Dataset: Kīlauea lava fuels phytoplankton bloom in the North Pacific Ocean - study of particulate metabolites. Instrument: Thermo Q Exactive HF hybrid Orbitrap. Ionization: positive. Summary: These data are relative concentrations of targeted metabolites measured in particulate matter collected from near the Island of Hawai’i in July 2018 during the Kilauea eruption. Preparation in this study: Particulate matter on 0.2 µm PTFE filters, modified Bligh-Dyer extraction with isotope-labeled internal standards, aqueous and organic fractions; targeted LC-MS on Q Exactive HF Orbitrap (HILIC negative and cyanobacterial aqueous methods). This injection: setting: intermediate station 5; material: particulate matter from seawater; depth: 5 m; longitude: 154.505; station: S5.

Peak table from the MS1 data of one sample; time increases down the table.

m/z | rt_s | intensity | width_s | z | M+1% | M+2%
728.5819 | 43 | 3.4e5 | 1 | - | - | -
377.1456 | 43 | 7.5e5 | 3 | - | - | -
348.8251 | 43 | 6.7e5 | 3 | - | - | -
348.8067 | 43 | 4.8e5 | 4 | - | - | -
466.7393 | 43 | 3.0e5 | 2 | - | - | -
236.1492 | 44 | 8.7e5 | 3 | - | - | -
290.8664 | 44 | 7.5e5 | 4 | - | - | -
229.1547 | 44 | 5.1e5 | 3 | - | - | -
406.7838 | 44 | 4.6e5 | 3 | - | - | -
408.7808 | 44 | 4.6e5 | 4 | - | - | -
273.9160 | 44 | 4.4e5 | 6 | - | - | -
406.7654 | 44 | 4.2e5 | 6 | - | - | -
338.7780 | 44 | 3.7e5 | 6 | - | - | -
288.8509 | 44 | 3.7e5 | 4 | - | - | -
136.0469 | 44 | 3.4e5 | 2 | - | - | -
250.0508 | 44 | 3.3e5 | 4 | - | - | -
123.1147 | 44 | 7.4e5 | 2 | - | - | -
193.0529 | 44 | 7.0e5 | 2 | - | - | -
290.8480 | 44 | 4.6e5 | 6 | - | - | -
116.0709 | 44 | 3.8e5 | 3 | - | - | -
408.7625 | 44 | 3.5e5 | 3 | - | - | -
346.8096 | 44 | 3.0e5 | 3 | - | - | -
404.7681 | 44 | 2.8e5 | 2 | - | - | -
117.0549 | 44 | 7.0e5 | 2 | - | - | -
366.7218 | 44 | 5.7e5 | 6 | - | - | -
112.0509 | 44 | 5.1e5 | 2 | - | - | -
178.8648 | 44 | 4.3e5 | 5 | - | - | -
291.0685 | 44 | 4.1e5 | 3 | - | - | -
472.6525 | 44 | 3.8e5 | 5 | - | - | -
544.6172 | 44 | 3.8e5 | 3 | - | - | -
176.0917 | 44 | 3.6e5 | 2 | - | - | -
662.5313 | 44 | 3.2e5 | 5 | - | - | -
464.7239 | 44 | 2.8e5 | 2 | - | - | -
160.0968 | 45 | 7.1e5 | 3 | - | - | -
145.0608 | 45 | 6.2e5 | 2 | - | - | -
189.1234 | 45 | 5.5e5 | 3 | - | - | -
642.5342 | 45 | 5.3e5 | 4 | - | - | -
702.4901 | 45 | 4.8e5 | 3 | - | - | -
582.5786 | 45 | 4.6e5 | 5 | - | - | -
321.8458 | 45 | 4.1e5 | 5 | - | - | -
704.4871 | 45 | 3.8e5 | 4 | - | - | -
414.6936 | 45 | 3.5e5 | 6 | - | - | -
346.8882 | 45 | 3.4e5 | 4 | - | - | -
238.8206 | 45 | 3.1e5 | 5 | - | - | -
291.7886 | 45 | 2.7e5 | 5 | - | - | -
722.4869 | 45 | 2.7e5 | 4 | - | - | -
281.8978 | 45 | 2.5e5 | 5 | - | - | -
114.0777 | 45 | 5.4e5 | 2 | - | - | -
394.8182 | 45 | 5.4e5 | 8 | - | - | -
700.4928 | 45 | 4.1e5 | 5 | - | - | -
482.6386 | 45 | 3.6e5 | 5 | - | - | -
304.9138 | 45 | 3.5e5 | 6 | - | - | -
540.5967 | 45 | 3.4e5 | 5 | - | - | -
340.7752 | 45 | 3.0e5 | 5 | - | - | -
148.0968 | 45 | 2.7e5 | 6 | - | - | -
391.7185 | 45 | 2.6e5 | 2 | - | - | -
204.1230 | 45 | 2.4e5 | 1 | - | - | -
235.8271 | 45 | 2.3e5 | 5 | - | - | -
454.7741 | 45 | 2.2e5 | 6 | - | - | -
191.0737 | 45 | 2.2e5 | 1 | - | - | -
504.6209 | 45 | 2.0e5 | 5 | - | - | -
143.0815 | 45 | 7.9e5 | 3 | - | - | -
224.8762 | 45 | 7.8e5 | 11 | - | - | -
278.9009 | 45 | 7.7e5 | 10 | - | - | -
336.8595 | 45 | 6.9e5 | 10 | - | - | -
180.8944 | 45 | 6.3e5 | 10 | - | - | -
396.7552 | 45 | 5.1e5 | 7 | - | - | -
398.7337 | 45 | 4.7e5 | 4 | - | - | -
424.6802 | 45 | 4.7e5 | 6 | - | - | -
231.8747 | 45 | 4.5e5 | 8 | - | - | -
396.7366 | 45 | 4.5e5 | 5 | - | - | -
396.8153 | 45 | 4.5e5 | 8 | - | - | -
426.6773 | 45 | 4.4e5 | 6 | - | - | -
149.0631 | 45 | 4.4e5 | 2 | - | - | -
644.5316 | 45 | 4.3e5 | 5 | - | - | -
368.7189 | 45 | 4.2e5 | 7 | - | - | -
542.5939 | 45 | 4.2e5 | 5 | - | - | -
484.6355 | 45 | 4.1e5 | 5 | - | - | -
293.7856 | 45 | 3.9e5 | 6 | - | - | -
454.7138 | 45 | 3.9e5 | 6 | - | - | -
252.8009 | 45 | 3.9e5 | 6 | - | - | -
464.6640 | 45 | 3.8e5 | 5 | - | - | -
588.5695 | 45 | 3.7e5 | 4 | - | - | -
444.7453 | 45 | 3.7e5 | 6 | - | - | -
351.7443 | 45 | 3.6e5 | 5 | - | - | -
544.5906 | 45 | 3.6e5 | 4 | - | - | -
514.6508 | 45 | 3.5e5 | 4 | - | - | -
166.9163 | 45 | 3.5e5 | 10 | - | - | -
356.7351 | 45 | 3.5e5 | 4 | - | - | -
400.7492 | 45 | 3.4e5 | 7 | - | - | -
342.7905 | 45 | 3.2e5 | 8 | - | - | -
338.8567 | 45 | 3.1e5 | 7 | - | - | -
486.6323 | 45 | 2.8e5 | 5 | - | - | -
214.9426 | 45 | 2.7e5 | 7 | - | - | -
574.6253 | 45 | 2.7e5 | 6 | - | - | -
306.8257 | 45 | 2.6e5 | 5 | - | - | -
428.6742 | 45 | 2.6e5 | 5 | - | - | -
330.7464 | 45 | 2.5e5 | 7 | - | - | -
245.9587 | 45 | 2.4e5 | 8 | - | - | -
174.1125 | 45 | 2.4e5 | 3 | - | - | -
516.6479 | 45 | 2.2e5 | 3 | - | - | -
185.0921 | 45 | 2.2e5 | 1 | - | - | -
298.7766 | 45 | 2.1e5 | 4 | - | - | -
272.9616 | 45 | 2.0e5 | 8 | - | - | -
202.9594 | 45 | 2.0e5 | 5 | - | - | -
296.8822 | 45 | 1.9e5 | 6 | - | - | -
134.0812 | 45 | 8.3e5 | 2 | - | - | -
215.0162 | 45 | 6.6e5 | 1 | - | - | -
398.7522 | 45 | 6.5e5 | 8 | - | - | -
456.7108 | 45 | 6.3e5 | 7 | - | - | -
458.7078 | 45 | 4.5e5 | 7 | - | - | -
139.1428 | 45 | 4.4e5 | 2 | - | - | -
129.0227 | 45 | 3.9e5 | 19 | - | - | -
522.6227 | 45 | 3.6e5 | 2 | - | - | -
187.1077 | 45 | 3.2e5 | 2 | - | - | -
254.8338 | 45 | 3.1e5 | 5 | - | - | -
572.6282 | 45 | 3.1e5 | 6 | - | - | -
328.7493 | 45 | 3.0e5 | 6 | - | - | -
294.8850 | 45 | 2.9e5 | 7 | - | - | -
295.7828 | 45 | 2.8e5 | 5 | - | - | -
502.7041 | 45 | 2.8e5 | 7 | - | - | -
103.0508 | 45 | 2.5e5 | 8 | - | - | -
319.8488 | 45 | 2.5e5 | 5 | - | - | -
512.6539 | 45 | 2.4e5 | 3 | - | - | -
238.8531 | 45 | 2.3e5 | 7 | - | - | -
142.0097 | 45 | 2.3e5 | 5 | - | - | -
412.7144 | 45 | 2.2e5 | 4 | - | - | -
394.7396 | 45 | 2.2e5 | 2 | - | - | -
126.9898 | 45 | 2.0e5 | 9 | - | - | -
158.0813 | 45 | 2.0e5 | 2 | - | - | -
148.0274 | 45 | 1.8e5 | 13 | - | - | -
158.1037 | 46 | 7.4e5 | 2 | - | - | -
209.0842 | 46 | 7.1e5 | 2 | - | - | -
175.1078 | 46 | 5.8e5 | 3 | - | - | -
119.9878 | 46 | 4.9e5 | 7 | - | - | -
514.6693 | 46 | 3.8e5 | 7 | - | - | -
311.8170 | 46 | 3.5e5 | 6 | - | - | -
386.7865 | 46 | 3.0e5 | 7 | - | - | -
279.9009 | 46 | 2.9e5 | 6 | - | - | -
640.5373 | 46 | 2.7e5 | 4 | - | - | -
323.8430 | 46 | 2.3e5 | 6 | - | - | -
185.1149 | 46 | 1.8e5 | 17 | - | - | -
256.9841 | 46 | 7.3e5 | 9 | - | - | -
270.9644 | 46 | 4.9e5 | 9 | - | - | -
262.9328 | 46 | 4.3e5 | 8 | - | - | -
229.0427 | 46 | 4.1e5 | 2 | - | - | -
247.9484 | 46 | 3.0e5 | 10 | - | - | -
124.0871 | 46 | 2.7e5 | 7 | - | - | -
186.0277 | 46 | 2.3e5 | 5 | - | - | -
142.0518 | 46 | 8.1e5 | 12 | - | - | -
118.1229 | 46 | 5.1e5 | 2 | - | - | -
231.9708 | 46 | 4.3e5 | 6 | - | - | -
291.1050 | 46 | 4.1e5 | 3 | - | - | -
122.5474 | 46 | 4.0e5 | 8 | - | - | -
454.9782 | 46 | 4.0e5 | 2 | - | - | -
210.8558 | 46 | 2.2e5 | 7 | - | - | -
287.8965 | 46 | 2.1e5 | 5 | - | - | -
93.0219 | 46 | 2.1e5 | 6 | - | - | -
260.9356 | 47 | 4.5e5 | 9 | - | - | -
124.0372 | 47 | 4.5e5 | 9 | - | - | -
167.0737 | 47 | 3.2e5 | 2 | - | - | -
183.0364 | 47 | 2.7e5 | 6 | - | - | -
163.0116 | 47 | 2.3e5 | 8 | - | - | -
446.6633 | 47 | 1.9e5 | 5 | - | - | -
414.7115 | 47 | 1.8e5 | 1 | - | - | -
145.1081 | 47 | 1.7e5 | 2 | - | - | -
182.0673 | 47 | 4.0e5 | 5 | - | - | -
326.8307 | 47 | 3.3e5 | 8 | - | - | -
191.0541 | 47 | 2.8e5 | 4 | - | - | -
148.0427 | 47 | 2.8e5 | 4 | - | - | -
384.7893 | 47 | 2.7e5 | 7 | - | - | -
145.0012 | 47 | 2.4e5 | 5 | - | - | -
118.9915 | 47 | 2.1e5 | 6 | - | - | -
160.0204 | 47 | 1.8e5 | 5 | - | - | -
216.9397 | 47 | 1.8e5 | 6 | - | - | -
402.6855 | 47 | 1.6e5 | 5 | - | - | -
291.8305 | 47 | 3.2e5 | 7 | - | - | -
369.0508 | 47 | 2.8e5 | 3 | - | - | -
328.8279 | 47 | 2.4e5 | 8 | - | - | -
632.5839 | 47 | 1.7e5 | 3 | - | - | -
186.1125 | 48 | 4.7e5 | 6 | - | - | -
504.7013 | 48 | 1.7e5 | 5 | - | - | -
388.7049 | 48 | 1.4e5 | 4 | - | - | -
268.8721 | 48 | 7.4e5 | 10 | - | - | -
265.1314 | 48 | 3.8e5 | 3 | - | - | -
391.0326 | 48 | 2.8e5 | 3 | - | - | -
442.7482 | 48 | 2.4e5 | 6 | - | - | -
156.1020 | 48 | 2.1e5 | 3 | - | - | -
560.6632 | 48 | 1.8e5 | 4 | - | - | -
512.6726 | 48 | 1.5e5 | 3 | - | - | -
129.0912 | 48 | 1.5e5 | 15 | - | - | -
370.7160 | 48 | 1.4e5 | 3 | - | - | -
270.8692 | 48 | 3.4e5 | 9 | - | - | -
130.0500 | 48 | 2.7e5 | 2 | - | - | -
329.1345 | 49 | 5.6e5 | 3 | - | - | -
129.0524 | 49 | 4.0e5 | 3 | - | - | -
452.7770 | 49 | 1.2e5 | 3 | - | - | -
94.0059 | 49 | 2.7e5 | 9 | - | - | -
96.0449 | 49 | 1.4e5 | 4 | - | - | -
130.0976 | 49 | 2.8e5 | 2 | - | - | -
